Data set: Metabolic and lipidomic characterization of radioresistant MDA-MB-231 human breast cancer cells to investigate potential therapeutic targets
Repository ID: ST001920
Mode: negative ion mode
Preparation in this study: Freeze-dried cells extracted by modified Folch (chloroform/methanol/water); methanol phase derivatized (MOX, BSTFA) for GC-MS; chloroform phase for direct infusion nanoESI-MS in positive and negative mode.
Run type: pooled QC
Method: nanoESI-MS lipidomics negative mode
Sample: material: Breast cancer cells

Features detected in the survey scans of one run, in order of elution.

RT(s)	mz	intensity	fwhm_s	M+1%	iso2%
26	844.6	3.4e3	3	-	-
26	600.5	2.9e3	1	-	-
26	861.7	3.9e3	3	65	-
26	575.7	3.7e3	5	-	-
26	616.5	3.6e3	1	-	-
26	746.4	3.3e3	3	-	-
26	615.9	7.4e3	9	-	-
26	818.4	6.8e3	4	-	-
26	808.4	6.5e3	9	-	-
26	790.3	5.6e3	5	-	-
26	614.2	5.3e3	5	-	-
26	1041.6	3.5e3	9	-	-
26	722.5	3.0e3	5	-	-
27	576.1	5.4e3	13	-	-
27	592.4	4.4e3	3	-	-
27	883.5	3.6e3	4	-	-
27	1085.2	3.5e3	3	52	-
27	624.0	3.0e3	8	-	-
27	570.3	2.8e3	7	-	-
27	750.6	4.1e3	12	-	-
27	1065.6	4.0e3	8	-	-
27	775.5	3.7e3	5	-	-
27	865.7	3.1e3	2	-	-
27	590.2	5.8e3	7	-	-
27	1066.7	4.8e3	12	-	-
27	550.1	4.7e3	7	-	-
27	577.2	4.7e3	6	-	-
27	579.1	4.2e3	3	-	-
27	783.8	4.1e3	2	-	-
27	887.6	6.8e3	8	53	-
27	863.6	5.7e3	3	-	-
27	597.4	4.7e3	7	-	-
27	816.5	4.3e3	4	-	-
27	888.3	3.6e3	2	-	-
27	832.1	3.5e3	2	-	-
27	1060.2	2.9e3	8	-	-
27	792.6	2.8e3	3	-	-
27	595.2	6.3e3	4	-	-
27	1041.1	3.5e3	5	-	-
27	552.5	3.4e3	1	-	-
27	639.8	3.3e3	14	-	-
27	606.0	2.9e3	2	-	-
27	773.6	2.8e3	4	-	-
27	580.2	5.2e3	4	-	-
27	632.8	4.3e3	7	-	-
27	600.2	3.4e3	1	62	-
27	774.5	3.3e3	3	-	-
27	1042.7	3.2e3	9	-	-
27	1037.3	2.8e3	6	-	-
27	509.1	6.7e3	3	-	-
27	758.1	5.1e3	1	-	-
27	631.0	4.6e3	8	-	-
27	615.2	3.7e3	2	-	-
27	591.6	3.6e3	3	-	-
27	783.7	3.6e3	2	-	-
28	597.2	4.2e3	18	-	-
28	864.6	3.7e3	5	64	-
28	567.8	4.8e3	2	-	-
28	834.4	3.8e3	6	-	-
28	833.6	3.6e3	7	-	-
28	534.3	3.6e3	1	-	-
28	1041.7	3.3e3	4	86	-
28	596.8	3.3e3	5	-	-
28	766.5	3.1e3	10	-	-
28	835.6	6.8e3	8	-	-
28	718.6	5.1e3	6	-	-
28	784.6	4.1e3	3	-	-
28	718.4	4.8e3	2	-	-
28	783.9	4.8e3	9	-	-
28	888.6	4.0e3	8	-	-
28	533.0	3.6e3	11	-	-
28	837.6	2.9e3	2	-	-
28	593.5	6.9e3	2	-	-
28	863.6	6.3e3	4	-	-
28	600.0	3.9e3	10	-	-
28	835.2	3.9e3	5	-	-
28	607.6	3.6e3	3	-	-
28	626.1	3.2e3	11	-	-
28	596.0	5.9e3	4	-	-
28	719.6	4.6e3	7	-	-
28	616.9	4.4e3	7	-	-
28	833.0	3.8e3	6	-	-
28	1038.4	3.5e3	7	-	-
28	721.6	3.2e3	7	-	-
28	568.8	3.0e3	4	-	-
28	1068.7	3.7e3	23	-	-
28	589.5	3.3e3	4	-	-
28	791.3	3.1e3	9	-	-
28	507.1	2.8e3	7	-	-
28	745.6	2.8e3	3	-	-
28	886.6	6.4e3	3	-	-
28	783.7	4.0e3	2	-	-
28	1062.6	3.6e3	6	-	-
28	832.4	3.2e3	2	-	-
28	623.6	3.2e3	16	-	-
29	1067.3	3.5e3	4	-	-
29	617.9	3.5e3	3	-	-
29	1062.4	3.3e3	23	-	-
29	693.5	2.9e3	4	50	-
29	1087.7	2.9e3	12	-	-
29	816.6	2.8e3	3	-	-
29	785.2	6.8e3	4	-	-
29	762.2	4.2e3	7	45	-
29	775.6	3.2e3	3	-	-
29	1014.3	3.1e3	13	-	-
29	807.0	5.0e3	5	-	-
29	617.0	4.9e3	7	-	-
29	1086.3	3.4e3	5	-	-
29	639.7	3.2e3	6	-	-
29	579.6	2.9e3	3	-	-
29	587.5	6.5e3	2	-	-
29	818.4	6.4e3	8	-	-
29	539.3	6.1e3	3	-	-
29	836.5	5.5e3	3	47	-
29	759.0	4.5e3	6	-	-
29	1040.6	4.2e3	7	-	-
29	635.0	3.2e3	11	-	-
29	764.4	3.0e3	5	-	-
29	748.6	7.3e3	7	43	-
29	790.5	5.7e3	7	-	-
29	1067.9	4.2e3	5	-	-
29	634.2	3.6e3	12	-	-
29	749.6	3.6e3	11	-	-
29	762.4	3.5e3	7	-	-
29	605.8	3.4e3	7	-	-
29	844.8	2.8e3	2	-	-
29	806.4	4.9e3	6	-	-
29	750.7	3.1e3	1	61	-
29	844.4	3.1e3	13	-	-
29	1039.9	3.0e3	2	-	-
29	722.6	2.9e3	4	-	-
29	773.6	2.9e3	4	-	-
29	511.0	7.4e3	4	41	-
29	596.2	7.2e3	9	-	-
29	583.8	7.2e3	3	-	-
29	612.2	5.4e3	1	-	-
29	718.7	5.1e3	1	-	-
29	1014.6	3.4e3	6	-	-
29	549.2	3.4e3	12	-	-
29	593.8	7.4e3	1	-	-
29	836.5	4.2e3	6	-	-
29	614.4	4.2e3	4	-	-
29	861.5	3.8e3	4	-	-
29	569.1	3.5e3	6	-	-
29	819.1	3.1e3	6	-	-
29	865.5	3.1e3	5	-	-
29	838.5	3.0e3	6	-	-
29	557.8	3.0e3	2	-	-
30	608.0	6.2e3	8	-	-
30	549.0	3.3e3	5	-	-
30	750.6	3.1e3	2	-	-
30	582.5	7.3e3	8	-	-
30	616.4	5.0e3	1	-	-
30	534.1	4.8e3	4	-	-
30	624.2	3.1e3	7	-	-
30	533.3	3.1e3	2	-	-
30	619.2	3.0e3	9	-	-
30	508.2	2.8e3	6	-	-
30	1088.6	2.8e3	3	-	-
30	556.9	5.4e3	8	-	-
30	580.1	4.5e3	5	-	-
30	509.5	4.4e3	2	-	-
30	861.6	4.3e3	5	-	-
30	577.2	3.4e3	3	-	-
30	582.1	5.7e3	3	-	-
30	595.3	5.5e3	1	-	-
30	591.8	4.4e3	3	-	-
30	551.2	4.0e3	5	-	-
30	1036.4	2.9e3	10	-	-
30	820.5	2.8e3	6	-	-
30	1059.3	2.8e3	5	-	-
30	606.8	6.2e3	11	-	-
30	790.4	5.4e3	4	-	-
30	749.6	3.8e3	4	-	-
30	831.7	3.5e3	11	-	-
30	597.5	3.0e3	2	-	-
30	747.6	6.6e3	2	-	-
30	863.6	5.6e3	2	69	-
30	805.6	3.9e3	5	-	-
30	630.0	3.5e3	1	-	-
30	883.6	3.0e3	5	-	-
30	611.9	6.8e3	10	-	-
30	784.0	6.0e3	6	-	-
30	538.8	5.3e3	1	-	-
30	809.9	4.6e3	12	-	-
30	600.0	4.3e3	10	-	-
30	816.3	3.2e3	7	-	-
30	1013.5	2.9e3	5	-	-
30	808.5	7.1e3	14	66	-
30	592.2	6.3e3	9	-	-
30	607.0	5.4e3	1	-	-
30	1066.5	5.2e3	4	-	-
30	790.7	4.4e3	2	-	-
30	784.4	4.2e3	8	-	-
30	591.1	3.8e3	12	-	-
30	1055.6	2.9e3	1	-	-
30	1063.7	2.9e3	1	-	-
30	648.2	2.8e3	2	-	-
31	718.6	5.9e3	4	-	-
31	863.6	5.5e3	5	71	-
